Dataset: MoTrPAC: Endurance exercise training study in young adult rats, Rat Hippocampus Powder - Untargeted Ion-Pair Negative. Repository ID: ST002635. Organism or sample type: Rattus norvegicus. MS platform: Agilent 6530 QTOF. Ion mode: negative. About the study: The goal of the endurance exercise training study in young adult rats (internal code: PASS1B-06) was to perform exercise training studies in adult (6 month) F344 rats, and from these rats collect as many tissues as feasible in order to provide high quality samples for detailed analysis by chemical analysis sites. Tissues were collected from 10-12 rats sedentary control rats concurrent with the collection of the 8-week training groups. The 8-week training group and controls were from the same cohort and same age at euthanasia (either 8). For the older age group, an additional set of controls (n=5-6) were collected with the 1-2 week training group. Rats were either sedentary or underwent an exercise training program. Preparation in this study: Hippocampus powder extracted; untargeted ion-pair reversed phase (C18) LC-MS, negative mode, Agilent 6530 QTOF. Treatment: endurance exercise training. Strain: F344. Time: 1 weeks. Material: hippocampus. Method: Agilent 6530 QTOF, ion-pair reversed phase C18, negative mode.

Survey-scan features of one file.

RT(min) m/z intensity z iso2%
5.72 525.042 1.1e3 - -
5.72 141.017 9.2e2 - -
5.74 1109.306 1.5e3 1 -
5.76 422.927 1.6e3 - -
5.76 516.008 1.5e3 - -
5.77 597.947 9.7e2 - -
5.84 1023.976 2.5e3 1 -
5.84 367.051 9.6e2 - -
5.86 966.002 1.4e3 - -
5.86 57.036 9.9e2 - -
5.87 522.107 2.5e3 - -
5.87 540.120 1.3e3 - -
5.89 639.187 3.1e3 - -
5.89 87.009 3.0e3 - -
5.89 1023.981 2.9e3 1 -
5.89 147.030 2.7e3 - -
5.89 738.163 1.4e3 - -
5.89 592.223 1.0e3 - -
5.91 429.059 3.3e3 - -
5.91 625.142 3.0e3 - -
5.91 102.976 2.1e3 - -
5.91 437.069 8.6e2 - -
5.92 1135.334 1.7e3 1 -
5.92 401.057 1.7e3 - -
5.94 296.009 3.0e3 - -
5.94 504.053 2.5e3 - -
5.94 1017.972 1.8e3 - -
5.94 820.965 1.5e3 - -
5.94 1112.025 1.4e3 - -
5.94 759.723 1.4e3 - -
5.94 778.021 1.3e3 - -
5.94 857.701 1.1e3 - -
5.96 541.789 3.9e3 - -
5.96 888.632 3.4e3 - -
5.96 396.002 3.2e3 - -
5.96 737.744 2.0e3 - -
5.96 444.820 1.8e3 - -
5.96 608.836 1.7e3 - -
5.96 443.812 1.6e3 - -
5.96 790.656 1.3e3 - -
5.97 242.034 3.7e3 - -
5.97 684.830 2.4e3 - -
5.97 512.834 2.0e3 - -
5.97 610.812 1.1e3 3 -
5.97 196.951 1.0e3 - -
5.97 493.981 8.5e2 - -
5.99 510.859 2.0e3 - -
5.99 388.065 1.7e3 - -
5.99 828.748 1.1e3 - -
6.01 716.138 2.8e3 - -
6.01 314.906 2.6e3 - -
6.01 836.100 1.9e3 - -
6.02 412.883 4.0e3 - -
6.02 624.801 3.7e3 - -
6.02 800.004 1.7e3 - -
6.02 728.795 1.5e3 - -
6.02 216.929 1.3e3 - -
6.02 940.714 9.1e2 - -
6.04 630.819 3.7e3 - -
6.04 428.847 1.8e3 - -
6.06 842.737 3.6e3 - -
6.06 646.783 3.1e3 - -
6.06 434.864 2.2e3 - -
6.06 956.680 1.6e3 - -
6.07 962.694 1.8e3 - -
6.07 864.717 1.7e3 - -
6.07 848.753 1.2e3 - -
6.07 858.703 1.1e3 - -
6.07 548.803 8.6e2 - -
6.09 750.777 1.9e3 - -
6.09 124.991 1.7e3 - -
6.11 135.895 2.0e3 - -
6.11 652.801 1.4e3 - -
6.11 553.138 1.3e3 - -
6.12 766.743 1.0e3 - -
6.14 540.056 1.1e3 - -
6.19 694.895 2.0e3 - -
6.19 808.838 1.7e3 - -
6.19 928.792 1.0e3 - -
6.19 716.874 8.9e2 - -
6.21 856.946 3.4e3 - -
6.21 850.931 1.7e3 - -
6.21 596.917 1.6e3 - -
6.21 792.871 1.5e3 - -
6.21 814.853 1.4e3 - -
6.21 574.936 1.4e3 - -
6.21 688.877 1.1e3 - -
6.21 1026.769 1.0e3 - -
6.21 970.889 1.0e3 - -
6.21 992.869 9.7e2 - -
6.21 906.814 8.7e2 - -
6.22 758.969 3.3e3 - -
6.22 736.988 2.6e3 1 -
6.22 1018.998 2.1e3 1 -
6.22 476.958 1.8e3 - -
6.22 1012.981 1.6e3 - -
6.22 976.903 1.5e3 - -
6.22 1138.957 1.3e3 - -
6.22 752.953 1.2e3 - -
6.22 1034.967 1.1e3 - -
6.22 872.912 1.0e3 - -
6.22 954.925 9.9e2 - -
6.22 1074.883 9.5e2 - -
6.22 780.951 9.3e2 - -
6.24 921.022 2.9e3 1 -
6.24 357.000 1.7e3 - -
6.24 153.869 1.6e3 - -
6.24 1175.033 1.5e3 - -
6.24 878.929 1.3e3 - -
6.24 456.012 1.2e3 - -
6.24 1040.982 1.2e3 - -
6.24 958.973 1.2e3 - -
6.26 1181.049 2.2e3 1 -
6.26 654.979 1.1e3 - -
6.27 541.034 3.3e3 1 -
6.27 1083.074 2.9e3 1 -
6.27 899.041 1.7e3 1 -
6.27 823.045 1.3e3 - -
6.27 132.901 1.0e3 - -
6.27 137.892 9.1e2 - -
6.29 915.007 1.2e3 - -
6.34 660.992 1.4e3 - -
6.34 1132.941 1.4e3 - -
6.42 243.967 1.2e3 - -
6.51 406.317 1.5e3 - -
6.51 328.937 9.4e2 - -
6.54 89.025 2.9e3 - -
6.54 419.049 1.7e3 - -
6.54 771.052 1.0e3 - -
6.56 831.071 9.4e2 - -
6.57 541.035 2.5e3 - -
6.57 549.062 2.0e3 - -
6.57 483.050 1.9e3 - -
6.57 801.063 1.7e3 - -
6.57 1083.075 8.6e2 - -
6.59 489.042 1.7e3 - -
6.59 579.074 1.7e3 - -
6.59 823.045 1.3e3 - -
6.59 639.009 1.2e3 - -
6.59 201.038 9.7e2 - -
6.61 358.948 1.8e3 - -
6.61 660.997 1.1e3 - -
6.61 921.024 1.1e3 - -
6.61 758.968 9.9e2 - -
6.61 943.002 9.4e2 - -
6.61 371.036 9.3e2 - -
6.61 595.063 9.1e2 - -
6.61 499.014 9.0e2 - -
6.62 525.072 2.1e3 - -
6.62 780.950 8.9e2 - -
6.64 130.944 1.2e3 - -
6.64 611.143 9.0e2 - -
6.67 550.996 1.7e3 - -
6.67 116.929 1.4e3 - -
6.69 453.019 3.7e3 - -
6.69 713.048 2.9e3 - -
6.69 744.987 2.2e3 - -
6.69 647.015 1.7e3 - -
6.69 477.014 1.5e3 - -
6.69 723.008 1.2e3 - -
6.69 640.995 1.1e3 - -
6.69 1005.019 1.0e3 - -
6.71 1179.018 1.9e3 1 -
6.71 841.009 1.8e3 - -
6.71 907.043 1.7e3 - -
6.71 834.996 1.7e3 - -
6.71 885.059 1.6e3 - -
6.71 1132.976 1.3e3 - -
6.71 1101.033 1.2e3 - -
6.71 595.017 1.2e3 - -
6.71 1036.964 1.2e3 - -
6.71 492.983 1.1e3 - -
6.71 268.981 1.0e3 - -
6.71 932.965 1.0e3 - -
6.71 570.282 9.2e2 - -
6.71 686.978 8.5e2 - -
6.72 1013.023 2.7e3 1 -
6.72 917.003 2.5e3 - -
6.72 1185.038 2.4e3 1 -
6.72 491.057 1.8e3 - -
6.72 1007.008 1.7e3 - -
6.72 1079.057 1.7e3 - -
6.72 1194.995 1.6e3 - -
6.72 822.972 1.5e3 - -
6.72 1188.982 1.4e3 - -
6.72 985.022 1.3e3 - -
6.72 570.954 1.2e3 - -
6.72 1142.944 1.2e3 - -
6.72 742.969 1.1e3 - -
6.72 1126.971 1.1e3 1 66
6.72 768.960 1.1e3 - -
6.72 813.013 1.1e3 - -
6.72 350.980 9.6e2 - -
6.72 464.924 9.4e2 - -
6.72 1163.049 9.1e2 - -
6.72 1028.991 9.0e2 - -
6.72 1130.961 8.5e2 - -
6.74 634.993 3.9e3 - -
6.74 1097.020 3.8e3 1 -
6.74 1091.004 3.5e3 1 29
